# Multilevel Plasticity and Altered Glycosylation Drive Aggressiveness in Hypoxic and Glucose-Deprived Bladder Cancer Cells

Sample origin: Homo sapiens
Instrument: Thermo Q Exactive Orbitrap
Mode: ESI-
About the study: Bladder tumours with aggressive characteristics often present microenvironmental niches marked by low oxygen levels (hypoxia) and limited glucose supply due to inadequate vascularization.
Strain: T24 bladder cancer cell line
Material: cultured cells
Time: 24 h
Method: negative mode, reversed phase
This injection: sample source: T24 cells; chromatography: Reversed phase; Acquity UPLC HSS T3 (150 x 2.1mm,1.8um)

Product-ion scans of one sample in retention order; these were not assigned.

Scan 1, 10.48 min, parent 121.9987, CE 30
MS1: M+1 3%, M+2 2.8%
# m/z,RA (%)
51.0410,16
61.9870,37
83.9370,17
96.0192,100

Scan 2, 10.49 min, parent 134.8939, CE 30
# m/z,RA (%)
99.9247,3
119.9087,1
123.0438,1
134.8940,100

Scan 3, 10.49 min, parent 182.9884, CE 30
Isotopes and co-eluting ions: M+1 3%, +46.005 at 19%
# m/z,RA (%)
68.9946,56
112.9847,100
165.0279,1

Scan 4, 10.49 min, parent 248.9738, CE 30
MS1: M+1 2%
# m/z,RA (%)
52.8597,9
59.8226,8
62.6617,7
66.3602,9
77.1322,10
82.6604,8
87.4109,8
91.2302,9
91.9328,10
130.2088,9
142.4248,10
157.5766,9
165.0196,10
248.9741,100

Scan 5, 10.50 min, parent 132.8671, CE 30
# m/z,RA (%)
64.9022,2
68.9946,66
69.9976,2
72.9547,2
104.9310,2
112.9848,26
115.9197,18
132.8672,100

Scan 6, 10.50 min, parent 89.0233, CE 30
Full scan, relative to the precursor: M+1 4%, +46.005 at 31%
# m/z,RA (%)
52.2963,5
55.3773,5
62.4699,7
74.1942,6
80.5540,7
89.0234,100

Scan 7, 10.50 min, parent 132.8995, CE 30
# m/z,RA (%)
68.9946,100
73.0683,2
90.0086,5
97.9300,3
112.9848,36
115.9199,31
132.8995,79

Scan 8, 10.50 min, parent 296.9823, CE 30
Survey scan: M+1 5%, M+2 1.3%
# m/z,RA (%)
50.9817,4
68.9945,58
112.9846,100
128.0235,4
165.0139,5
179.8054,5
213.7993,5
256.1155,5

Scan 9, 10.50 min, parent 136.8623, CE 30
# m/z,RA (%)
65.9974,6
66.0083,12
80.0312,6
93.0337,8
96.0170,6
99.9246,27
109.9983,7
136.8625,100

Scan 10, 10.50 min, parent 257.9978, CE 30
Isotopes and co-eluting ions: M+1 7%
# m/z,RA (%)
161.1835,35
161.1976,37
165.0214,63
201.0351,40
237.9895,100

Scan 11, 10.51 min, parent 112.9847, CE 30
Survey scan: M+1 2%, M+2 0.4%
# m/z,RA (%)
68.9946,100
112.9848,3

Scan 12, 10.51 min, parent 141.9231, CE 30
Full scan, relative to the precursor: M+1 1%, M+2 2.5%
# m/z,RA (%)
99.9249,100
100.9249,7
109.9329,11
141.9230,7

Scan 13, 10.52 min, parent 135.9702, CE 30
# m/z,RA (%)
65.0132,35
66.0085,32
80.1119,8
80.9640,17
93.0196,37
99.9248,16
100.9251,9
109.0510,11
124.0689,8
135.9704,100

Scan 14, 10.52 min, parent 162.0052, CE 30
# m/z,RA (%)
61.9871,11
66.0086,18
99.9243,1
115.9199,100
116.9201,7
118.0153,28
118.9922,5
135.9396,1

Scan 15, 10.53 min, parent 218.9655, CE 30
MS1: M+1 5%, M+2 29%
# m/z,RA (%)
61.0197,33
112.9848,100
144.9708,40
165.0193,71
165.0692,52
182.9880,51
192.0045,50

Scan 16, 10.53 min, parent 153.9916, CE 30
# m/z,RA (%)
84.0757,6
85.0033,58
87.9993,80
127.0252,100
133.8449,6
153.9914,58

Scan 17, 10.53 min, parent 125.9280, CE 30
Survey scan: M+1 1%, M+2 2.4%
# m/z,RA (%)
90.4258,1
90.4474,1
92.6289,2
103.4005,1
108.1750,1
111.3136,2
118.7245,1
125.9281,100

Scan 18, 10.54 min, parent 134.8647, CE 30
# m/z,RA (%)
99.9246,37
134.8652,100

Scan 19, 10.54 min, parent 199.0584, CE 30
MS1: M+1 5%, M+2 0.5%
# m/z,RA (%)
51.0796,2
61.9872,100
95.0869,2
110.0429,2
118.0033,3
136.8619,2
162.8383,2
165.0214,4
168.8242,2
177.9662,2

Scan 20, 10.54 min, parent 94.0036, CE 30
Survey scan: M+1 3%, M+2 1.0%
# m/z,RA (%)
54.2414,63
57.4648,58
62.8262,60
73.7335,67
82.7418,77
86.0499,61
94.0038,100

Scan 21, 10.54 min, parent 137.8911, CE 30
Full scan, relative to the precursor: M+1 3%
# m/z,RA (%)
72.0099,6
77.9643,13
79.9560,9
80.0366,6
80.9642,7
90.0098,6
96.9589,63
137.8912,100

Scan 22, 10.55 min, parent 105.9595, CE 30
# m/z,RA (%)
62.2157,3
65.0133,7
80.7158,3
83.8050,3
91.2236,4
96.1633,4
105.9595,100

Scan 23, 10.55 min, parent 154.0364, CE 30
# m/z,RA (%)
80.9531,7
85.0033,64
87.9993,91
98.9774,6
104.0054,7
127.0256,100

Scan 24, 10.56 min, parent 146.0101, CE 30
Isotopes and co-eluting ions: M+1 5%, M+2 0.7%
# m/z,RA (%)
61.9871,100
94.0036,1
146.0103,6

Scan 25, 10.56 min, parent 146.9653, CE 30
# m/z,RA (%)
61.9871,100

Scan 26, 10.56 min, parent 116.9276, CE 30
# m/z,RA (%)
66.0086,22
90.0087,6
99.9248,24
100.9248,3
116.9277,100

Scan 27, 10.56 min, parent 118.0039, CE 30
# m/z,RA (%)
59.0197,1
66.0086,100
100.9250,6
101.9232,1
118.0039,22

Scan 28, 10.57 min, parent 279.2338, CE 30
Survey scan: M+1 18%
# m/z,RA (%)
64.9076,6
165.0211,13
258.8958,7
274.2876,7
279.2346,100

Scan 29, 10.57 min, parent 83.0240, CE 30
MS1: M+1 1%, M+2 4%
# m/z,RA (%)
66.9580,19
74.0524,3
83.0240,100

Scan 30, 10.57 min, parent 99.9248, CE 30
# m/z,RA (%)
54.4357,2
56.7913,2
56.8917,2
60.2847,2
80.1938,2
99.9249,100

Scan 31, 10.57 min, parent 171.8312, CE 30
# m/z,RA (%)
74.9317,9
116.9226,10
134.8646,80
136.8623,100
165.0249,16
165.0819,9
171.8321,14

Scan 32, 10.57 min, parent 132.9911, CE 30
# m/z,RA (%)
68.9946,100
85.0901,4
90.0090,7
112.9847,35
115.0027,4
115.9198,45
116.9202,4

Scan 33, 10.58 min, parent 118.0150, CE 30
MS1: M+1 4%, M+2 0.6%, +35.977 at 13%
# m/z,RA (%)
66.0086,100
100.9252,4
118.0152,68

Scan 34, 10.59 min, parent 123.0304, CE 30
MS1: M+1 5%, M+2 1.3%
# m/z,RA (%)
79.9566,10
96.0194,100
104.8909,10

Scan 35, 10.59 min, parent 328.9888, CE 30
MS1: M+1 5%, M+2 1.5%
# m/z,RA (%)
94.8585,17
108.0923,16
120.1190,14
129.9849,17
144.9910,100
165.0170,30
165.0730,22

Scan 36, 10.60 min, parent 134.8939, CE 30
# m/z,RA (%)
65.0134,1
99.9246,3
134.8940,100

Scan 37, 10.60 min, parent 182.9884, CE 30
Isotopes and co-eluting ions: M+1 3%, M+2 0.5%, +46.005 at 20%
# m/z,RA (%)
68.9946,59
112.9847,100
113.9882,1

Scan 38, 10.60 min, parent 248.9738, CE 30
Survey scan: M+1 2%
# m/z,RA (%)
72.8788,5
107.9977,6
165.0206,12
248.9740,100

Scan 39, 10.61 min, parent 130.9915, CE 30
# m/z,RA (%)
61.9872,100
65.9973,2
92.0694,2

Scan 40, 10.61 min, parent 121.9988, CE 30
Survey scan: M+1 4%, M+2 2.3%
# m/z,RA (%)
59.8141,14
61.9872,39
72.9842,17
85.6024,17
92.6281,27
94.1792,19
96.0194,100
99.2667,15
110.2158,19
